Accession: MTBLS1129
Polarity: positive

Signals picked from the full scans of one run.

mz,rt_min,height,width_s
88.022,2.02,1.2e4,1
350.835,2.02,1.0e4,2
77.037,2.02,8.6e3,1
280.097,2.02,7.6e3,2
100.110,2.02,6.4e3,1
368.852,2.02,4.4e3,3
370.727,2.02,5.3e3,3
255.944,2.03,1.2e4,6
427.225,2.04,5.8e3,2
185.023,2.04,7.8e3,73
472.238,2.05,2.4e4,2
438.742,2.05,9.4e3,2
218.974,2.05,4.6e3,17
247.128,2.06,8.8e3,2
137.045,2.06,4.6e3,2
311.125,2.06,4.3e3,2
279.092,2.07,7.3e3,8
495.262,2.07,4.7e3,2
295.128,2.07,9.1e3,2
395.906,2.08,9.1e3,2
360.201,2.08,7.3e3,2
218.977,2.08,4.8e3,4
318.166,2.08,4.8e3,2
469.724,2.09,6.3e3,2
480.715,2.09,4.9e3,2
302.195,2.10,4.8e3,2
172.309,2.10,7.2e3,1
221.653,2.10,5.0e3,3
233.077,2.11,5.3e3,2
220.117,2.11,1.4e4,2
195.123,2.11,6.2e3,2
348.172,2.11,4.3e3,2
257.979,2.12,6.6e3,6
154.990,2.12,6.6e3,80
300.690,2.14,6.4e3,2
252.071,2.15,1.3e4,2
247.128,2.15,3.4e4,3
118.122,2.15,6.7e3,22
450.265,2.15,6.1e3,2
201.123,2.16,7.1e3,3
431.535,2.17,1.4e4,2
635.803,2.17,6.4e3,2
231.907,2.17,5.6e3,14
275.104,2.18,3.2e4,2
159.069,2.18,7.8e3,2
243.133,2.18,5.5e3,2
318.043,2.18,5.5e3,2
272.933,2.18,6.9e3,4
117.047,2.18,4.2e3,2
349.147,2.19,4.4e3,2
236.999,2.19,4.5e3,13
343.128,2.19,4.4e3,2
207.110,2.20,1.1e4,2
543.623,2.20,6.6e3,3
408.886,2.20,6.1e3,2
176.555,2.20,5.3e3,78
378.218,2.20,4.9e3,2
201.044,2.20,6.5e3,2
218.151,2.21,7.3e3,83
236.070,2.21,6.4e3,3
233.155,2.22,1.2e4,2
334.160,2.22,6.2e3,2
297.169,2.22,2.6e4,2
482.759,2.22,1.0e4,2
279.092,2.22,6.9e3,3
257.979,2.23,6.3e3,6
365.213,2.23,2.8e4,2
384.190,2.23,4.1e3,2
302.195,2.24,3.4e4,2
485.359,2.24,1.8e4,2
128.019,2.24,1.5e4,115
243.181,2.24,7.6e3,2
129.979,2.24,4.7e3,24
202.013,2.25,5.5e3,88
70.013,2.26,5.6e3,113
380.206,2.26,5.0e3,2
391.230,2.26,2.7e4,2
270.191,2.27,4.7e3,3
218.974,2.27,5.0e3,4
126.990,2.28,4.9e3,27
257.975,2.28,5.9e3,4
475.751,2.28,5.2e3,2
291.104,2.28,4.1e3,2
500.925,2.29,9.5e3,2
255.945,2.29,1.4e4,12
636.295,2.29,7.1e3,2
340.682,2.29,5.9e3,4
439.192,2.29,5.0e3,2
239.149,2.30,2.4e4,2
262.133,2.30,2.3e4,2
424.252,2.30,4.3e3,2
136.062,2.30,2.3e4,2
277.103,2.30,8.9e3,2
320.079,2.30,7.3e3,3
382.210,2.30,5.2e3,2
544.063,2.30,4.7e3,2
330.203,2.30,4.2e3,2
477.257,2.31,8.6e3,2
375.188,2.31,5.4e3,3
230.141,2.31,5.3e3,5
